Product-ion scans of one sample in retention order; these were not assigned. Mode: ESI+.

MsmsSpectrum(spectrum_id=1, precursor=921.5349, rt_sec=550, peaks=[
    (551.2677,6),
    (583.2098,14),
    (585.2075,5),
    (625.2213,85),
    (626.2249,30),
    (627.2213,26),
    (628.2133,7),
    (639.2804,7),
    (642.2294,21),
    (643.2300,100),
    (644.2349,57),
    (645.2330,39),
    (646.2361,15),
    (921.5362,34)
])

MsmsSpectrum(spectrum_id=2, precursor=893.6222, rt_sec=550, peaks=[
    (346.1809,89),
    (390.1718,84),
    (541.2458,55),
    (557.2377,49),
    (571.3229,56),
    (610.2732,72),
    (611.2776,74),
    (612.2773,41),
    (615.3156,100),
    (616.3198,48),
    (849.6339,45),
    (889.5856,35),
    (890.5878,69),
    (893.6227,69)
])

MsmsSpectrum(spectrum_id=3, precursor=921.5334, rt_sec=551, peaks=[
    (551.2636,8),
    (583.2137,10),
    (593.1923,5),
    (625.2211,62),
    (626.2233,22),
    (627.2201,26),
    (639.2808,5),
    (642.2250,17),
    (643.2318,100),
    (644.2349,42),
    (645.2296,32),
    (646.2346,8),
    (918.5887,6),
    (921.5355,38)
])

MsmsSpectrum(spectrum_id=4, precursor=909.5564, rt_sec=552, peaks=[
    (221.0650,15),
    (239.0763,38),
    (299.0518,22),
    (355.0609,81),
    (356.0607,20),
    (359.0179,29),
    (415.0318,14),
    (429.0842,42),
    (430.0810,27),
    (431.0800,22),
    (587.2626,17),
    (631.2538,100),
    (632.2551,36),
    (909.5525,63)
])

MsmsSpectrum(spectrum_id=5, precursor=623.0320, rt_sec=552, peaks=[
    (289.9307,6),
    (331.9424,11),
    (351.9486,6),
    (393.9622,18),
    (413.9676,8),
    (415.9643,11),
    (455.9828,17),
    (457.9793,6),
    (475.9877,17),
    (477.9842,36),
    (540.0035,88),
    (541.0062,8),
    (558.0157,24),
    (623.0311,100)
])

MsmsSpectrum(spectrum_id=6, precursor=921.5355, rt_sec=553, peaks=[
    (552.2697,6),
    (583.2054,9),
    (585.2107,6),
    (593.1900,6),
    (625.2238,47),
    (626.2229,19),
    (627.2214,16),
    (642.2242,17),
    (643.2309,100),
    (644.2321,39),
    (645.2320,40),
    (646.2347,11),
    (918.5936,6),
    (921.5352,26)
])

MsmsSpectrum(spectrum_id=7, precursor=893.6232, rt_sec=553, peaks=[
    (346.1805,95),
    (390.1755,87),
    (541.2426,34),
    (557.2436,49),
    (571.3287,78),
    (610.2755,35),
    (611.2751,43),
    (614.3088,29),
    (615.3149,100),
    (616.3207,44),
    (849.6299,65),
    (850.6286,50),
    (890.5856,43),
    (893.6240,58)
])

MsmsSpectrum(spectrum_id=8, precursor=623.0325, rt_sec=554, peaks=[
    (289.9308,5),
    (331.9443,8),
    (351.9515,7),
    (393.9628,20),
    (413.9693,10),
    (415.9641,10),
    (455.9812,15),
    (457.9801,5),
    (475.9892,17),
    (477.9846,32),
    (540.0036,84),
    (541.0056,6),
    (558.0135,26),
    (623.0322,100)
])

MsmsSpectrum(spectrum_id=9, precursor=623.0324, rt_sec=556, peaks=[
    (269.9248,4),
    (289.9302,6),
    (331.9433,9),
    (351.9502,7),
    (393.9630,21),
    (413.9714,12),
    (415.9674,10),
    (455.9821,15),
    (475.9893,20),
    (477.9845,32),
    (540.0035,77),
    (541.0071,7),
    (558.0139,28),
    (623.0320,100)
])

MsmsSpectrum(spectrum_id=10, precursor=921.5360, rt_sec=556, peaks=[
    (551.2662,6),
    (552.2676,7),
    (583.2084,6),
    (584.2168,5),
    (625.2214,37),
    (626.2302,14),
    (627.2184,15),
    (642.2276,17),
    (643.2335,100),
    (644.2317,36),
    (645.2308,29),
    (646.2359,10),
    (918.5961,5),
    (921.5365,25)
])

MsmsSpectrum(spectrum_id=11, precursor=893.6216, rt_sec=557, peaks=[
    (346.1804,89),
    (390.1743,88),
    (541.2457,40),
    (542.2472,41),
    (557.2432,39),
    (571.3270,77),
    (572.3274,37),
    (611.2809,51),
    (614.3100,43),
    (615.3160,100),
    (616.3226,40),
    (849.6271,76),
    (890.5867,55),
    (893.6196,73)
])

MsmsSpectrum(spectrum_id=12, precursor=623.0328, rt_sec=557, peaks=[
    (289.9303,5),
    (329.9447,4),
    (331.9440,9),
    (351.9527,6),
    (393.9627,17),
    (413.9720,10),
    (415.9643,11),
    (455.9813,18),
    (475.9872,18),
    (477.9861,27),
    (540.0039,82),
    (541.0052,10),
    (558.0148,26),
    (623.0319,100)
])

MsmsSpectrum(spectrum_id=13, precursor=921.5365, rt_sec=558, peaks=[
    (551.2593,17),
    (552.2638,8),
    (583.2065,8),
    (625.2210,48),
    (626.2219,15),
    (627.2171,17),
    (639.2827,7),
    (642.2235,22),
    (643.2325,100),
    (644.2332,43),
    (645.2299,40),
    (646.2377,13),
    (918.5854,8),
    (921.5378,34)
])

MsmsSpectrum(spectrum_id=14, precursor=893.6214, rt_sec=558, peaks=[
    (346.1807,93),
    (390.1721,72),
    (513.2495,36),
    (541.2439,48),
    (557.2407,35),
    (571.3253,47),
    (610.2722,33),
    (611.2749,32),
    (615.3195,100),
    (616.3242,32),
    (849.6309,64),
    (850.6323,43),
    (890.5848,32),
    (893.6232,60)
])

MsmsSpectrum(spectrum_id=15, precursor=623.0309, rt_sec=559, peaks=[
    (331.9450,6),
    (351.9505,6),
    (353.9419,4),
    (393.9638,16),
    (413.9686,10),
    (415.9651,8),
    (455.9807,12),
    (457.9785,6),
    (475.9910,16),
    (477.9848,30),
    (540.0043,74),
    (541.0057,7),
    (558.0154,26),
    (623.0321,100)
])

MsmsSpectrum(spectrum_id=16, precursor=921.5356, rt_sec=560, peaks=[
    (551.2656,10),
    (552.2687,11),
    (583.2079,14),
    (625.2217,37),
    (626.2284,12),
    (627.2230,16),
    (639.2789,6),
    (642.2234,16),
    (643.2321,100),
    (644.2372,45),
    (645.2289,37),
    (646.2346,11),
    (918.5980,7),
    (921.5334,38)
])

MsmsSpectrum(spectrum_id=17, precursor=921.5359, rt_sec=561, peaks=[
    (551.2617,13),
    (552.2645,10),
    (583.2142,11),
    (625.2197,42),
    (626.2260,18),
    (627.2181,18),
    (639.2766,6),
    (642.2266,16),
    (643.2322,100),
    (644.2314,44),
    (645.2298,30),
    (646.2365,11),
    (918.5941,9),
    (921.5338,38)
])

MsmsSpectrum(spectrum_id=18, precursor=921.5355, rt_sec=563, peaks=[
    (551.2626,14),
    (552.2692,8),
    (583.2109,12),
    (584.2211,7),
    (625.2238,41),
    (626.2265,13),
    (627.2136,13),
    (642.2260,21),
    (643.2335,100),
    (644.2336,43),
    (645.2328,40),
    (646.2287,16),
    (918.6019,10),
    (921.5327,40)
])

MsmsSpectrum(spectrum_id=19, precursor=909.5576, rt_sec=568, peaks=[
    (511.2358,4),
    (537.2252,22),
    (538.2247,9),
    (555.2365,35),
    (556.2382,13),
    (587.2593,42),
    (588.2684,10),
    (613.2439,14),
    (614.2448,11),
    (630.2651,5),
    (631.2527,100),
    (632.2591,41),
    (633.2631,14),
    (909.5540,58)
])

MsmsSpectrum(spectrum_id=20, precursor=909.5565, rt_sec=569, peaks=[
    (537.2266,27),
    (538.2303,7),
    (555.2350,40),
    (556.2392,15),
    (587.2633,29),
    (588.2666,9),
    (613.2428,16),
    (614.2461,5),
    (630.2716,5),
    (631.2531,100),
    (632.2554,32),
    (633.2621,11),
    (777.5563,5),
    (909.5515,48)
])

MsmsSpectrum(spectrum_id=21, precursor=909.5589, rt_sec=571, peaks=[
    (226.9361,4),
    (537.2225,24),
    (538.2347,10),
    (555.2352,39),
    (556.2385,17),
    (587.2598,31),
    (588.2677,11),
    (613.2373,14),
    (630.2685,4),
    (631.2504,100),
    (632.2565,42),
    (633.2589,6),
    (777.5516,4),
    (909.5548,45)
])

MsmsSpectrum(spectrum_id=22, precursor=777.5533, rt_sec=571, peaks=[
    (95.0501,2),
    (170.0058,2),
    (198.9546,4),
    (200.9300,3),
    (226.9352,3),
    (299.0521,2),
    (495.2848,2),
    (497.3046,13),
    (498.3075,10),
    (521.3118,6),
    (522.3056,2),
    (672.6335,2),
    (774.5184,2),
    (777.5532,100)
])

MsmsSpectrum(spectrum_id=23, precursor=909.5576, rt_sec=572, peaks=[
    (513.2238,6),
    (537.2208,23),
    (538.2300,12),
    (555.2363,52),
    (556.2419,18),
    (570.2635,5),
    (587.2648,26),
    (588.2665,13),
    (589.2823,5),
    (613.2446,22),
    (631.2549,100),
    (632.2558,41),
    (633.2662,8),
    (909.5588,42)
])

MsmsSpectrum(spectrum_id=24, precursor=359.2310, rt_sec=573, peaks=[
    (90.9429,6),
    (107.9348,5),
    (158.9401,6),
    (184.8692,14),
    (359.2310,100)
])

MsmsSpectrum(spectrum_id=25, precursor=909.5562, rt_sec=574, peaks=[
    (511.2452,7),
    (537.2236,31),
    (538.2313,13),
    (555.2343,54),
    (556.2380,21),
    (557.2449,7),
    (569.2529,5),
    (587.2647,36),
    (588.2621,17),
    (613.2407,17),
    (631.2539,100),
    (632.2576,41),
    (633.2582,8),
    (909.5583,67)
])

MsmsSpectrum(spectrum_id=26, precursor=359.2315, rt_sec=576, peaks=[
    (90.9436,12),
    (184.8681,13),
    (190.8821,6),
    (357.1945,8),
    (359.2301,100)
])

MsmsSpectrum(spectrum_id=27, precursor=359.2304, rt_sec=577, peaks=[
    (90.9459,7),
    (184.8727,6),
    (357.1887,5),
    (359.2319,100)
])

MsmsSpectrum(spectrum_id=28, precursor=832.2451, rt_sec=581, peaks=[
    (149.0223,13),
    (221.0658,23),
    (239.0766,40),
    (281.0370,22),
    (284.9911,16),
    (299.0478,50),
    (300.0475,14),
    (301.0461,12),
    (355.0588,100),
    (356.0602,41),
    (357.0578,20),
    (359.0188,36),
    (415.0309,14),
    (429.0800,18)
])

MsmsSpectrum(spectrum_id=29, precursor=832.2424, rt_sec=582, peaks=[
    (149.0169,13),
    (167.0310,17),
    (221.0674,15),
    (226.9335,19),
    (239.0774,35),
    (299.0491,48),
    (341.0112,13),
    (355.0600,100),
    (356.0598,32),
    (357.0592,17),
    (359.0185,21),
    (360.0171,16),
    (415.0305,22),
    (429.0793,16)
])

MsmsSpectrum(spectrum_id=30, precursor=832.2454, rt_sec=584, peaks=[
    (149.0192,16),
    (167.0339,11),
    (221.0660,11),
    (225.0225,10),
    (239.0780,36),
    (240.0778,10),
    (281.0375,13),
    (299.0479,40),
    (355.0610,100),
    (356.0605,33),
    (357.0595,17),
    (359.0203,19),
    (415.0283,14),
    (429.0820,17)
])

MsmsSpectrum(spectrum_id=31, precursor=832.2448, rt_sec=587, peaks=[
    (149.0187,12),
    (167.0340,13),
    (225.0263,18),
    (239.0780,33),
    (281.0360,12),
    (284.9977,11),
    (299.0485,51),
    (300.0505,19),
    (355.0608,100),
    (356.0610,47),
    (357.0589,17),
    (359.0182,15),
    (415.0304,14),
    (429.0804,11)
])

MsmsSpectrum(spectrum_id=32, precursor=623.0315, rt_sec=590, peaks=[
    (216.9017,7),
    (226.9335,8),
    (331.9420,11),
    (351.9518,8),
    (393.9633,17),
    (413.9680,9),
    (415.9679,18),
    (455.9819,21),
    (475.9887,15),
    (477.9856,31),
    (540.0043,82),
    (541.0121,9),
    (558.0145,26),
    (623.0325,100)
])

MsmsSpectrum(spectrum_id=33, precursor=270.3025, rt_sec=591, peaks=[
    (184.1832,5),
    (184.9604,4),
    (186.2003,40),
    (187.2064,4),
    (226.2342,11),
    (227.2345,4),
    (268.2515,4),
    (270.3018,100)
])

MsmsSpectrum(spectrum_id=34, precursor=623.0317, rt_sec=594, peaks=[
    (216.9040,8),
    (226.9319,11),
    (351.9518,8),
    (393.9655,14),
    (413.9688,13),
    (415.9653,14),
    (455.9826,18),
    (475.9890,16),
    (477.9856,28),
    (540.0051,82),
    (541.0016,11),
    (558.0159,32),
    (621.4521,11),
    (623.0305,100)
])

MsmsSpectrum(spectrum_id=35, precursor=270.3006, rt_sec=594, peaks=[
    (83.0513,5),
    (102.0967,5),
    (134.9769,8),
    (184.1837,12),
    (186.2003,37),
    (187.2071,5),
    (204.0396,4),
    (226.2328,10),
    (270.2999,100)
])

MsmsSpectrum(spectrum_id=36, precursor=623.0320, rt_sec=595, peaks=[
    (158.9402,12),
    (226.9318,12),
    (351.9484,8),
    (393.9630,15),
    (413.9753,14),
    (415.9695,8),
    (455.9819,18),
    (475.9906,16),
    (477.9817,22),
    (540.0032,86),
    (541.0129,8),
    (558.0135,22),
    (621.4455,12),
    (623.0320,100)
])

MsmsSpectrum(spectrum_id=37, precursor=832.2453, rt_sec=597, peaks=[
    (149.0209,10),
    (167.0321,13),
    (221.0646,14),
    (225.0249,9),
    (239.0775,36),
    (281.0363,13),
    (299.0488,41),
    (300.0491,12),
    (355.0606,100),
    (356.0600,32),
    (357.0587,18),
    (359.0196,16),
    (415.0280,12),
    (429.0826,12)
])

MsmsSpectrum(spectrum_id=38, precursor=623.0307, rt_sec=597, peaks=[
    (216.9051,8),
    (331.9410,8),
    (351.9580,9),
    (393.9608,18),
    (413.9675,11),
    (415.9592,9),
    (455.9821,10),
    (475.9882,22),
    (477.9838,29),
    (540.0043,77),
    (541.0056,13),
    (558.0148,23),
    (621.4504,13),
    (623.0326,100)
])

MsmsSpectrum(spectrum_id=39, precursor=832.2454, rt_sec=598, peaks=[
    (149.0192,12),
    (167.0326,12),
    (221.0658,17),
    (239.0782,38),
    (281.0373,22),
    (284.9971,13),
    (299.0491,52),
    (300.0492,12),
    (355.0602,100),
    (356.0613,41),
    (357.0605,21),
    (359.0180,19),
    (415.0305,15),
    (429.0817,12)
])

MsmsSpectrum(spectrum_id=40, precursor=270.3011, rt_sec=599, peaks=[
    (83.0516,8),
    (184.1864,4),
    (186.2002,46),
    (187.2068,5),
    (226.2345,19),
    (268.2501,4),
    (270.3010,100)
])

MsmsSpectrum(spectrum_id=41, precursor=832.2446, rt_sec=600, peaks=[
    (149.0196,11),
    (167.0319,13),
    (221.0654,12),
    (225.0254,13),
    (239.0780,34),
    (281.0365,18),
    (299.0488,45),
    (300.0472,11),
    (355.0609,100),
    (356.0611,28),
    (357.0579,15),
    (359.0189,17),
    (415.0308,18),
    (429.0801,10)
])

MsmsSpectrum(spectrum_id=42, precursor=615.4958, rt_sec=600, peaks=[
    (90.9463,1),
    (158.9397,3),
    (172.9556,1),
    (181.9969,1),
    (218.9004,1),
    (226.9359,2),
    (252.8554,1),
    (333.2294,50),
    (334.2318,12),
    (335.2351,2),
    (340.9517,1),
    (615.4954,100)
])

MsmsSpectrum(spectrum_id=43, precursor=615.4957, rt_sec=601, peaks=[
    (158.9391,5),
    (162.9725,1),
    (175.0107,3),
    (216.9035,1),
    (226.9328,4),
    (230.9832,1),
    (242.9149,2),
    (243.9354,1),
    (333.2307,49),
    (334.2340,12),
    (575.0087,1),
    (615.4972,100)
])

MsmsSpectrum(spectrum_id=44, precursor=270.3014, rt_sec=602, peaks=[
    (100.0435,3),
    (102.0972,3),
    (134.9761,3),
    (148.0613,3),
    (186.2018,27),
    (187.2039,5),
    (226.2360,9),
    (270.3007,100)
])

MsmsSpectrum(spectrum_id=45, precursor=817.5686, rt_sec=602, peaks=[
    (158.9406,5),
    (216.9005,3),
    (226.9341,13),
    (362.9140,4),
    (482.9864,3),
    (538.2537,31),
    (539.2620,58),
    (540.2675,23),
    (541.2720,4),
    (814.5741,6),
    (815.0597,3),
    (815.4851,6),
    (815.5644,3),
    (817.5668,100)
])

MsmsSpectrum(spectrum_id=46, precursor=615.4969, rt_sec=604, peaks=[
    (158.9406,3),
    (175.1638,2),
    (175.9303,3),
    (205.0248,2),
    (226.9336,2),
    (234.8773,2),
    (245.0937,2),
    (333.2295,34),
    (334.2363,8),
    (343.2152,3),
    (357.0529,2),
    (502.9770,2),
    (613.5603,2),
    (615.4948,100)
])

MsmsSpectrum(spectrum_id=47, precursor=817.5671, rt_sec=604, peaks=[
    (158.9420,5),
    (194.9843,3),
    (198.9517,3),
    (226.9338,10),
    (284.9030,3),
    (536.2575,3),
    (538.2592,25),
    (539.2634,60),
    (540.2629,18),
    (541.2647,3),
    (615.4920,6),
    (685.4405,3),
    (815.6041,3),
    (817.5667,100)
])

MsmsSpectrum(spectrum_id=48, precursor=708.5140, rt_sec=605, peaks=[
    (200.9336,7),
    (439.1997,17),
    (495.2641,73),
    (496.2661,29),
    (497.2672,6),
    (551.3271,100),
    (552.3312,35),
    (553.3326,5),
    (607.3905,98),
    (608.3946,40),
    (609.3933,6),
    (663.4552,85),
    (664.4578,45),
    (665.4606,7)
])

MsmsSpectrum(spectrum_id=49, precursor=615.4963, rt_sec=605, peaks=[
    (90.9432,2),
    (134.9754,1),
    (158.9398,3),
    (205.0244,1),
    (216.9029,1),
    (226.9332,6),
    (272.9641,1),
    (276.9350,1),
    (333.2297,46),
    (334.2315,10),
    (525.1180,1),
    (613.4725,1),
    (613.5615,2),
    (615.4956,100)
])

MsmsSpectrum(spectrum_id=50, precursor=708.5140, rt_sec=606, peaks=[
    (439.1990,13),
    (440.2030,4),
    (495.2620,88),
    (496.2664,30),
    (497.2685,6),
    (551.3270,100),
    (552.3326,34),
    (553.3337,7),
    (607.3914,97),
    (608.3951,41),
    (609.3923,9),
    (663.4548,68),
    (664.4579,37),
    (665.4645,8)
])

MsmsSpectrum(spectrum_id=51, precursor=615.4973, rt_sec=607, peaks=[
    (107.9380,4),
    (158.9389,8),
    (209.9247,3),
    (216.9021,6),
    (226.9336,6),
    (242.9276,3),
    (333.2296,46),
    (334.2326,5),
    (502.0925,3),
    (615.4947,100)
])

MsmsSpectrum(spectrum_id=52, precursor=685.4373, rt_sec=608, peaks=[
    (683.5260,1),
    (685.4371,100)
])

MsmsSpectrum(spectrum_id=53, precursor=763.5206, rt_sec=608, peaks=[
    (64.9408,4),
    (101.0390,100),
    (102.0395,3),
    (102.0972,17),
    (158.9390,2),
    (194.9811,9),
    (216.9030,4),
    (226.9324,20),
    (294.9275,2),
    (362.9188,5),
    (365.3128,3),
    (573.4861,3),
    (595.4589,4)
])

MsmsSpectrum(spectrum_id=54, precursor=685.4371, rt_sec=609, peaks=[
    (683.5226,1),
    (685.4366,100)
])

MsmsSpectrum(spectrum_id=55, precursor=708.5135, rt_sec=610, peaks=[
    (439.1992,18),
    (440.1963,5),
    (495.2622,77),
    (496.2650,30),
    (497.2682,4),
    (551.3267,100),
    (552.3296,34),
    (553.3301,6),
    (607.3902,87),
    (608.3950,36),
    (609.3995,6),
    (663.4541,67),
    (664.4574,31),
    (665.4575,8)
])

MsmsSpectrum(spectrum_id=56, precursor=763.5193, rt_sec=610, peaks=[
    (97.0422,7),
    (101.0397,100),
    (102.0955,12),
    (118.0181,6),
    (158.9391,26),
    (194.9811,13),
    (216.9028,14),
    (226.9321,47),
    (239.2209,6),
    (352.8886,7),
    (435.1874,5),
    (437.1971,6),
    (607.3991,6),
    (760.5303,7)
])

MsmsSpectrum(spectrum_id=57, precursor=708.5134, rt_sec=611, peaks=[
    (439.2010,17),
    (440.1960,5),
    (495.2624,81),
    (496.2663,26),
    (497.2687,7),
    (551.3259,100),
    (552.3296,33),
    (553.3323,5),
    (607.3896,84),
    (608.3923,38),
    (609.3945,12),
    (663.4545,74),
    (664.4546,33),
    (665.4600,6)
])

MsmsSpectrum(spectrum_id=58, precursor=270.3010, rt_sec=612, peaks=[
    (148.0660,5),
    (186.2006,39),
    (187.2023,10),
    (226.2332,22),
    (230.1227,6),
    (270.3006,100)
])

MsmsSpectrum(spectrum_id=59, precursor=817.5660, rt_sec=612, peaks=[
    (198.9562,2),
    (226.9388,2),
    (465.2195,2),
    (535.2529,2),
    (536.2616,4),
    (537.2737,2),
    (538.2555,22),
    (539.2609,53),
    (540.2663,17),
    (541.2654,9),
    (685.4303,3),
    (814.5593,2),
    (815.4903,4),
    (817.5660,100)
])

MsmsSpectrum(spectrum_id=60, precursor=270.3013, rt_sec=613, peaks=[
    (184.1827,3),
    (186.1996,31),
    (226.2375,5),
    (227.2383,3),
    (270.3013,100)
])

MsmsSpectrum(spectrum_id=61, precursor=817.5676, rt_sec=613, peaks=[
    (226.9350,4),
    (284.9958,3),
    (344.9710,2),
    (536.2529,2),
    (538.2552,36),
    (539.2643,75),
    (540.2650,28),
    (541.2768,4),
    (685.4468,3),
    (814.5653,5),
    (815.4921,2),
    (815.5681,3),
    (817.5670,100)
])

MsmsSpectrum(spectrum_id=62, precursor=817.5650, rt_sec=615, peaks=[
    (299.0556,2),
    (309.2751,2),
    (355.0624,2),
    (466.2369,2),
    (537.2557,4),
    (538.2558,23),
    (539.2622,63),
    (540.2655,19),
    (541.2628,4),
    (559.5171,2),
    (560.5156,2),
    (814.5798,4),
    (815.5594,2),
    (817.5654,100)
])

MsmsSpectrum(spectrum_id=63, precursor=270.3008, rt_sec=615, peaks=[
    (184.1852,5),
    (186.2015,32),
    (187.2007,3),
    (226.2334,13),
    (227.2420,3),
    (268.2484,5),
    (270.3008,100)
])

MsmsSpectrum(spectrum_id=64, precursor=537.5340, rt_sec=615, peaks=[
    (281.2814,21),
    (282.2656,100),
    (283.2684,23),
    (284.2730,3),
    (299.2923,24),
    (300.2957,4),
    (310.2964,1),
    (535.3173,2),
    (537.5272,3)
])

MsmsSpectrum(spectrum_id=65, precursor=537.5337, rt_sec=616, peaks=[
    (254.2314,1),
    (281.2809,18),
    (282.2659,100),
    (283.2688,22),
    (284.2759,3),
    (299.2931,17),
    (300.2984,4),
    (537.5330,3)
])

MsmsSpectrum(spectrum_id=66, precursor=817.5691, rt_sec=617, peaks=[
    (226.9386,2),
    (239.0779,2),
    (294.9252,2),
    (535.2437,2),
    (536.2590,3),
    (538.2564,30),
    (539.2631,57),
    (540.2692,17),
    (541.2711,2),
    (559.5153,3),
    (686.4417,2),
    (815.4894,2),
    (815.5745,4),
    (817.5663,100)
])

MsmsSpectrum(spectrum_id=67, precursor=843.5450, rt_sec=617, peaks=[
    (491.2053,2),
    (503.2418,39),
    (504.2472,17),
    (517.2546,3),
    (521.2515,9),
    (522.2582,4),
    (561.2382,3),
    (562.2551,2),
    (564.2382,3),
    (565.2426,100),
    (566.2457,33),
    (567.2473,7),
    (840.5411,2),
    (843.5453,12)
])

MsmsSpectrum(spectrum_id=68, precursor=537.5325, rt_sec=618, peaks=[
    (85.0655,1),
    (281.2818,19),
    (282.2661,100),
    (283.2701,27),
    (284.2711,4),
    (299.2932,23),
    (300.2971,6),
    (355.0679,1),
    (537.5313,4)
])

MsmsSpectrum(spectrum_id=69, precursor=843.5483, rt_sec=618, peaks=[
    (503.2410,49),
    (504.2435,15),
    (505.2400,3),
    (517.2678,2),
    (518.2559,3),
    (521.2540,11),
    (522.2604,2),
    (561.2521,3),
    (564.2343,3),
    (565.2422,100),
    (566.2473,38),
    (567.2505,4),
    (571.2322,3),
    (843.5460,14)
])

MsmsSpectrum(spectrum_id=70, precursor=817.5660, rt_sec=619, peaks=[
    (225.0231,2),
    (239.0773,2),
    (355.0598,2),
    (477.2624,2),
    (535.2797,2),
    (536.2570,6),
    (537.2673,3),
    (538.2554,26),
    (539.2643,72),
    (540.2645,20),
    (541.2725,5),
    (814.5916,2),
    (815.5615,3),
    (817.5665,100)
])

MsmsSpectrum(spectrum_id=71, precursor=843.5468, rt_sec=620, peaks=[
    (491.2024,2),
    (503.2411,47),
    (504.2447,21),
    (505.2471,4),
    (521.2502,10),
    (522.2588,4),
    (561.2401,2),
    (562.2512,2),
    (564.2325,2),
    (565.2417,100),
    (566.2457,41),
    (567.2468,9),
    (571.2314,3),
    (843.5475,17)
])

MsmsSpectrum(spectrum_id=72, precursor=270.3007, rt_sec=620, peaks=[
    (102.0931,2),
    (184.1858,3),
    (186.2014,28),
    (187.2029,4),
    (226.2346,8),
    (227.2388,4),
    (228.2368,2),
    (270.3016,100)
])

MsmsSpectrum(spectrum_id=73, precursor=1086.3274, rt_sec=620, peaks=[
    (237.0626,53),
    (281.0378,9),
    (299.0504,26),
    (341.0077,11),
    (355.0608,100),
    (356.0609,27),
    (357.0567,20),
    (359.0205,29),
    (371.0928,40),
    (372.0927,12),
    (373.0883,12),
    (429.0803,38),
    (430.0840,12),
    (445.1107,16)
])

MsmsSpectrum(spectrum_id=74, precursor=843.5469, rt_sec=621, peaks=[
    (491.2009,2),
    (492.2139,2),
    (503.2416,43),
    (504.2450,16),
    (505.2499,4),
    (521.2544,9),
    (522.2564,4),
    (561.2471,1),
    (564.2316,2),
    (565.2430,100),
    (566.2466,36),
    (567.2503,8),
    (571.2293,2),
    (843.5497,14)
])

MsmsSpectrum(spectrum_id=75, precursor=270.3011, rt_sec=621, peaks=[
    (83.0164,3),
    (128.1137,2),
    (184.1846,5),
    (186.2006,33),
    (187.2007,5),
    (188.2062,3),
    (226.2335,12),
    (254.2312,3),
    (268.2491,2),
    (270.3020,100)
])

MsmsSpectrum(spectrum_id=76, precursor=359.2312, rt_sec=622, peaks=[
    (158.9441,5),
    (315.1834,5),
    (357.1930,6),
    (359.2312,100)
])

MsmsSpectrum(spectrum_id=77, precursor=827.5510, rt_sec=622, peaks=[
    (475.2039,2),
    (503.2401,25),
    (504.2473,8),
    (505.2481,3),
    (521.2544,9),
    (522.2551,5),
    (548.2403,2),
    (549.2464,100),
    (550.2497,39),
    (551.2593,9),
    (552.2654,3),
    (553.2847,4),
    (799.5654,1),
    (827.5526,7)
])

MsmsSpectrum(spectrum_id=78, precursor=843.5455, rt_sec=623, peaks=[
    (503.2399,47),
    (504.2435,19),
    (505.2450,4),
    (517.2507,2),
    (521.2521,7),
    (522.2549,4),
    (562.2546,4),
    (564.2352,3),
    (565.2444,100),
    (566.2470,40),
    (567.2502,7),
    (568.2501,3),
    (571.2289,3),
    (843.5475,18)
])

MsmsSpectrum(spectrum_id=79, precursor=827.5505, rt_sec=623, peaks=[
    (476.2054,2),
    (503.2385,22),
    (504.2465,9),
    (505.2415,2),
    (521.2517,13),
    (522.2536,7),
    (523.2620,1),
    (548.2435,2),
    (549.2484,100),
    (550.2514,42),
    (551.2581,11),
    (552.2569,2),
    (553.2995,2),
    (827.5544,11)
])

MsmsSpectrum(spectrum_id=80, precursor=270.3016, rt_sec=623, peaks=[
    (100.0795,3),
    (184.1830,4),
    (186.2005,47),
    (226.2342,11),
    (227.2406,3),
    (270.3012,100)
])

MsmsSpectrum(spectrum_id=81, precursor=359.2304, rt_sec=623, peaks=[
    (90.9444,14),
    (226.9331,5),
    (357.1902,6),
    (359.2303,100)
])

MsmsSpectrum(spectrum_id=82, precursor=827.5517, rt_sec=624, peaks=[
    (475.2253,1),
    (503.2403,24),
    (504.2452,12),
    (505.2461,1),
    (521.2518,14),
    (522.2504,5),
    (548.2430,1),
    (549.2479,100),
    (550.2521,43),
    (551.2565,14),
    (552.2609,4),
    (553.2812,2),
    (799.5588,2),
    (827.5490,11)
])

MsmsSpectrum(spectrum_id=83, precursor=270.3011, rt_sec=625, peaks=[
    (186.2010,35),
    (187.2051,5),
    (226.2359,15),
    (227.2420,6),
    (270.3016,100)
])

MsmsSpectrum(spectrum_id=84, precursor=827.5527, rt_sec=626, peaks=[
    (503.2414,27),
    (504.2419,9),
    (505.2495,3),
    (521.2543,17),
    (522.2552,7),
    (548.2377,3),
    (549.2470,100),
    (550.2510,41),
    (551.2592,9),
    (552.2730,2),
    (553.2791,2),
    (799.5622,2),
    (800.5526,2),
    (827.5529,10)
])

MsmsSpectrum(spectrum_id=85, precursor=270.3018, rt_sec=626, peaks=[
    (102.0958,4),
    (184.1834,5),
    (186.1998,36),
    (187.2071,4),
    (226.2341,9),
    (253.1485,3),
    (254.2366,4),
    (268.2499,4),
    (270.3006,100)
])

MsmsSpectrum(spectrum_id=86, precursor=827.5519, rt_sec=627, peaks=[
    (503.2431,25),
    (504.2432,12),
    (505.2480,2),
    (521.2512,13),
    (522.2591,5),
    (523.2652,2),
    (548.2396,5),
    (549.2484,100),
    (550.2521,43),
    (551.2538,10),
    (552.2584,2),
    (553.2792,4),
    (799.5568,1),
    (827.5496,9)
])

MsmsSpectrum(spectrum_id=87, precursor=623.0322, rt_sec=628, peaks=[
    (269.9216,5),
    (329.9502,8),
    (353.9506,6),
    (393.9585,8),
    (395.9628,6),
    (413.9726,9),
    (415.9651,16),
    (455.9803,8),
    (475.9896,12),
    (477.9860,30),
    (540.0042,74),
    (541.0067,5),
    (558.0129,16),
    (623.0315,100)
])

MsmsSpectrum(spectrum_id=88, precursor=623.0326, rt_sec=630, peaks=[
    (331.9445,7),
    (351.9531,9),
    (373.9569,5),
    (393.9578,6),
    (413.9691,11),
    (414.9497,6),
    (455.9791,16),
    (475.9916,14),
    (477.9825,24),
    (478.9905,6),
    (540.0041,62),
    (541.0079,6),
    (558.0145,20),
    (623.0307,100)
])

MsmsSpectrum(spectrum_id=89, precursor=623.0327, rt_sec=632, peaks=[
    (351.9484,8),
    (353.9454,8),
    (393.9640,19),
    (413.9673,15),
    (415.9673,17),
    (455.9821,11),
    (457.9828,10),
    (475.9880,13),
    (477.9847,24),
    (540.0063,90),
    (541.0086,10),
    (558.0122,21),
    (621.4482,13),
    (623.0316,100)
])

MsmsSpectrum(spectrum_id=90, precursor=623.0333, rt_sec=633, peaks=[
    (90.9435,10),
    (331.9471,12),
    (351.9521,11),
    (393.9623,26),
    (413.9691,6),
    (415.9636,9),
    (455.9864,8),
    (457.9814,12),
    (475.9941,11),
    (477.9873,27),
    (540.0036,88),
    (541.0081,13),
    (558.0125,21),
    (623.0325,100)
])

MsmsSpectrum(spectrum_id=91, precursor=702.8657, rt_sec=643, peaks=[
    (64.9400,2),
    (90.9449,3),
    (130.9405,3),
    (158.9407,18),
    (160.9945,2),
    (216.9096,3),
    (226.9337,100),
    (230.9433,2),
    (294.9217,6),
    (362.9145,16),
    (363.1699,2),
    (420.3799,3),
    (433.1467,2),
    (634.1555,2)
])

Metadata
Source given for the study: Rivulariaceae
Acquired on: maXis
Preparation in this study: Cyanobacteria extracts and SPE fractions; UltiMate 3000 UPLC, Kinetex 1.7 um C18 column (50x2.1 mm), maXis Impact HD Q-TOF, ESI.
Sample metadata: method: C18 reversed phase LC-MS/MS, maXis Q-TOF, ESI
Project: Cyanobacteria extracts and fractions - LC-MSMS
